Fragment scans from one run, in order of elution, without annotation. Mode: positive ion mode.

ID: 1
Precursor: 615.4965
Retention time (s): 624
           m/z    Intensity %
       97.1008              5
      131.0884              5
      135.1167             10
      145.1011              7
      173.1337              5
      227.1814              6
      337.2713              6
      455.9940              5
      477.9940              8
      489.3541              4
      523.4539              5
      540.0076             12
      541.4639              5
      558.0240              9
      597.4874              8
      598.4919              9
      613.4827              6
      615.4990            100
$$$$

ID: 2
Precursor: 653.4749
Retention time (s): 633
           m/z    Intensity %
      307.2618              6
      317.2114              9
      373.2320              7
      411.3593              3
      653.4772            100
$$$$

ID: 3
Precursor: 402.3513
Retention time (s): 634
           m/z    Intensity %
      108.0574              3
      121.0644              5
      123.0424              5
      136.0520             37
      137.0598            100
      138.0673             44
      149.0607             10
      149.0997              3
      150.0680             22
      151.0737              5
      163.0739              8
      177.0910             85
      178.0955              8
      184.0735             14
      191.1074              7
      192.1089              4
      264.2717              6
      402.3492             68
$$$$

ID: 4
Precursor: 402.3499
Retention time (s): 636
           m/z    Intensity %
      108.0573              5
      109.0654              3
      121.0652              6
      123.0445              3
      136.0522             40
      137.0600            100
      138.0667             43
      139.0716              3
      149.0599              7
      149.0972              4
      150.0679             17
      151.0736              3
      163.0753             13
      177.0917             79
      178.0951              9
      184.0723              4
      191.1066              5
      402.3495             54
$$$$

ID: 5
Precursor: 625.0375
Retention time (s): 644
           m/z    Intensity %
      475.9937              2
      477.9893              4
      540.0065             10
      558.0168              3
      622.0289            100
      623.0316             18
$$$$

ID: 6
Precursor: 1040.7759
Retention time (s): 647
           m/z    Intensity %
       89.0604              8
      133.0879             10
      137.1324              4
      177.1111              6
      245.2237              9
      263.2380             35
      281.2494              6
      307.2635            100
      308.2682             20
      309.2730              7
      333.2790              5
      601.4763              5
      613.3356             12
      657.3646             15
      919.5793              8
      920.5913              4
     1038.7220              5
     1040.7794             60
$$$$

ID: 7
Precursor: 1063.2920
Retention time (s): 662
           m/z    Intensity %
      133.0873              4
      175.1493              4
      245.2256             12
      263.2373             33
      264.2387              7
      281.2485              6
      307.2635             63
      308.2676             12
      482.3149              9
      482.8182              8
      601.4799              6
      657.3702             24
      658.3694              8
      701.3935             13
      702.3970              4
      963.6256             13
      964.6294              7
     1063.2928            100
$$$$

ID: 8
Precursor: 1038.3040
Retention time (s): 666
           m/z    Intensity %
      133.0878              9
      177.1138              9
      245.2287             21
      263.2377             44
      264.2413              8
      281.2438              9
      307.2626            100
      308.2673             20
      460.3013             11
      460.8069              8
      613.3428             18
      657.3632             15
      919.5975             15
      920.5966              9
     1034.7128             12
     1035.0427              8
     1035.3805             10
     1035.7053             10
$$$$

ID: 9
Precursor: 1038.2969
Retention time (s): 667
           m/z    Intensity %
      133.0910              6
      245.2275             18
      263.2381             38
      264.2396              7
      281.2467             11
      307.2633            100
      308.2668             25
      309.2829              9
      460.3036             11
      601.4866              9
      613.3419             18
      657.3679             24
      658.3674              6
      919.5980             15
     1034.7025             10
     1035.0403             12
     1035.3779              7
     1035.7108              6
$$$$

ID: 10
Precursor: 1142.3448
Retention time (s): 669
           m/z    Intensity %
       89.0596              5
      133.0853              8
      245.2275             14
      263.2369             17
      264.2402              7
      281.2462              9
      307.2639            100
      308.2679             38
      309.2780             10
      351.2897              5
      599.5066             12
      600.5087              6
      701.4873              5
      701.9835              5
      789.4507              5
     1095.6920              9
     1096.7072             10
     1142.3340             56
$$$$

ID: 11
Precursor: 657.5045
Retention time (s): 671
           m/z    Intensity %
      319.2277             10
      320.2274              4
      339.2889              6
      657.5051            100
$$$$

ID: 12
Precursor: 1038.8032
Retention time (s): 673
           m/z    Intensity %
      245.2267             19
      263.2370             35
      264.2382              7
      281.2451              8
      307.2651            100
      308.2680             22
      309.2782              6
      460.3000             13
      460.8040              7
      601.4827              8
      613.3479             19
      614.3398              6
      657.3614             14
      919.5964             13
      920.6005              6
     1034.6981              5
     1035.0459              5
     1035.3903              7
$$$$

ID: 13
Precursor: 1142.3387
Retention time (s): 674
           m/z    Intensity %
       89.0612              3
      133.0872              5
      137.1362              3
      161.1335              3
      207.1736              3
      245.2285              7
      263.2385             22
      264.2427              6
      281.2493              5
      307.2632            100
      308.2660             18
      599.5056              8
      600.5101              3
      740.5173              3
     1095.6857              8
     1096.7083              7
     1097.7108              3
     1142.3394             48
$$$$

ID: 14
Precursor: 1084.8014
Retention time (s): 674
           m/z    Intensity %
      133.0893              7
      151.0981              4
      161.1337              4
      239.1525              4
      245.2248             12
      263.2368             19
      264.2353              5
      281.2464              4
      307.2637            100
      308.2686             18
      309.2800              8
      351.2921              4
      504.3295              6
      504.8283              4
      599.5083              5
      701.3943              9
     1007.6429              4
     1084.8033             42
$$$$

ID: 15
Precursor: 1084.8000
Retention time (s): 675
           m/z    Intensity %
       97.1024              6
      133.0840              7
      165.1275              5
      177.1110             10
      195.1270              5
      245.2259             15
      246.2293              5
      263.2357             34
      264.2418              7
      281.2482              7
      307.2628            100
      308.2666             34
      309.2725              7
      600.4992              5
      701.3927              8
      702.3902              5
     1007.6432              9
     1084.8016             57
$$$$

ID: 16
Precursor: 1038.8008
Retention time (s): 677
           m/z    Intensity %
      133.0861             10
      166.0926              6
      245.2264             17
      246.2303              7
      263.2379             36
      264.2405              8
      281.2488             12
      307.2648            100
      308.2655             19
      460.3033              7
      460.8046              8
      601.4844              9
      613.3398             17
      614.3436              6
      657.3566             18
      658.3633              9
      919.5997             15
     1035.3804              8
$$$$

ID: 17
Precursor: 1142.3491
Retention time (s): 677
           m/z    Intensity %
      109.1034              4
      111.1180              5
      133.0854              4
      161.1354              3
      163.1495              3
      245.2250              7
      263.2381             15
      264.2426              3
      307.2215              4
      307.2642            100
      308.2690             17
      309.2749              4
      363.2465              4
      599.5025              9
      600.5154              4
     1095.6963              6
     1096.7118              5
     1142.3412             40
$$$$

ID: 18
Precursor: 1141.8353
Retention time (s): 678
           m/z    Intensity %
       89.0592              4
      133.0896              4
      177.1125              3
      179.1436              3
      195.1229              3
      245.2277             10
      263.2366             17
      264.2439              3
      281.2478              4
      307.2639            100
      308.2682             23
      309.2762              5
      351.2915              3
      599.5040              8
      831.5506              3
     1095.7002              8
     1096.7007              6
     1141.8374             35
$$$$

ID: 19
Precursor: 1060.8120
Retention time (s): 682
           m/z    Intensity %
      111.1205              6
      133.0854              6
      245.2276             20
      263.2371             38
      264.2406             11
      281.2444             11
      307.2643            100
      308.2676             20
      309.2778             11
      482.3142             14
      482.8174              7
      601.4811             10
      657.3699             35
      658.3707             11
      701.3972             17
      702.3975              6
      963.6214             19
      964.6301             10
$$$$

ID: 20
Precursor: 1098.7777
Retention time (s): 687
           m/z    Intensity %
       95.0864              4
      109.1012              5
      125.1344              4
      133.0872              6
      175.1488              4
      177.1136              4
      189.1616              3
      239.1498              5
      245.2267             12
      263.2357             22
      281.2487              4
      307.2635            100
      308.2684             23
      309.2759              6
      964.6354              4
     1036.1531              6
     1036.6595              6
     1098.7875             34
$$$$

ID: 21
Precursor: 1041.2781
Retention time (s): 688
           m/z    Intensity %
      133.0865              4
      245.2279              8
      263.2373             21
      281.2484              4
      307.2644             46
      308.2701             13
      309.2722              4
      460.2993              4
      601.4818              6
      613.3403             12
      614.3425              5
      657.3640             11
      658.3731              5
      891.6487              3
      919.5941             10
      920.5979              4
     1039.7408              8
     1041.2781            100
$$$$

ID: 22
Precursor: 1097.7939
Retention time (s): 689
           m/z    Intensity %
       89.0611              5
       95.0857              4
      133.0882              8
      139.1472              4
      165.1624              4
      177.1145              5
      245.2280              8
      246.2279              3
      263.2377             21
      264.2267              4
      307.2628            100
      308.2686             29
      309.2780              6
      599.5038              4
      600.5072              4
     1035.6622              8
     1036.1758              3
     1036.6416              4
$$$$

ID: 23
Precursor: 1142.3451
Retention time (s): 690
           m/z    Intensity %
      133.0878              3
      137.1333              4
      151.1062              3
      239.1528              3
      245.2281             10
      246.2288              4
      263.2372             20
      264.2399              3
      281.2431              3
      307.2644            100
      308.2660             20
      309.2702              6
      351.2948              4
      363.2432              3
      599.5089              5
     1095.6957             13
     1096.7139              4
     1142.3385             57
$$$$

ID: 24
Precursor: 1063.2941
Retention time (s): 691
           m/z    Intensity %
      133.0823              3
      245.2285              7
      263.2368             20
      264.2389              4
      281.2489              5
      307.2633             45
      308.2648              7
      309.2713              3
      482.3181              4
      482.8130              4
      601.4816              4
      657.3688             17
      658.3704              4
      701.4006              9
      914.1582              3
      963.6201              9
      964.6284              5
     1063.2937            100
$$$$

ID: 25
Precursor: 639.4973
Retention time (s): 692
           m/z    Intensity %
       62.4652              4
      338.2746              4
      639.4963            100
$$$$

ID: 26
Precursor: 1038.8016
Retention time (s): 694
           m/z    Intensity %
      111.1180              6
      245.2298             21
      246.2335              7
      263.2374             46
      281.2505             14
      307.2639            100
      308.2665             23
      321.2404              6
      460.3021             15
      601.4952              7
      613.3424             31
      614.3415             10
      657.3660             27
      658.3699             10
      919.5929             15
      920.5976              7
     1035.3805              8
     1035.7217              7
$$$$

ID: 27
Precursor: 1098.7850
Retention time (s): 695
           m/z    Intensity %
      133.0829              5
      245.2302             11
      263.2372             22
      271.2434              5
      307.2639            100
      308.2666             21
      309.2789              6
      992.1321              5
     1098.7832             31
$$$$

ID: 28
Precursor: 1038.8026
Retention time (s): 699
           m/z    Intensity %
      133.0857             10
      245.2242             19
      246.2312              8
      263.2378             59
      281.2469             15
      307.2638            100
      308.2666             24
      309.2742             12
      460.2997             12
      601.4763              8
      613.3421             30
      657.3696             26
      658.3712             10
      919.6028             17
      920.6049             10
     1035.0411              9
     1035.3717              8
     1035.7063              9
$$$$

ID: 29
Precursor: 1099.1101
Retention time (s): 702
           m/z    Intensity %
      133.0855              8
      195.1246              3
      239.1489              4
      245.2279             13
      263.2390             21
      264.2332              4
      281.2490              3
      307.2641            100
      308.2683             22
      309.2773              8
      333.2798              3
      351.2901              4
      964.6318              3
     1035.6644              7
     1036.1730              6
     1057.6802              3
     1058.1538              5
     1099.1071             33
$$$$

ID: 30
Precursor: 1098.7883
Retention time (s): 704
           m/z    Intensity %
      133.0887              5
      137.1343              3
      161.1353              3
      175.1499              3
      177.1109              4
      239.1494              3
      245.2269              9
      263.2375             21
      281.2451              3
      283.1804              3
      307.2642            100
      308.2668             22
      309.2742              4
     1014.1420              3
     1035.6465              6
     1036.1653              4
     1058.1661              4
     1098.7799             43
$$$$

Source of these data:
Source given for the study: food metagenome
Mass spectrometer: maXis
Preparation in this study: Ethanol extraction of food samples; C18 reversed-phase UHPLC on a Bruker maXis Impact, positive-mode LC-MS/MS.
Sample: method: C18 RP-UHPLC, positive mode, maXis Impact; material: macaw hand weaning food #81; extract: ethanol; food group: Grain_mixtures_zoo_foods_corn_base
Dataset: GFOP - Food - Plate15 grain
Keywords: Global FoodOmics, GFOP, food, grain, metabolome, microbiome
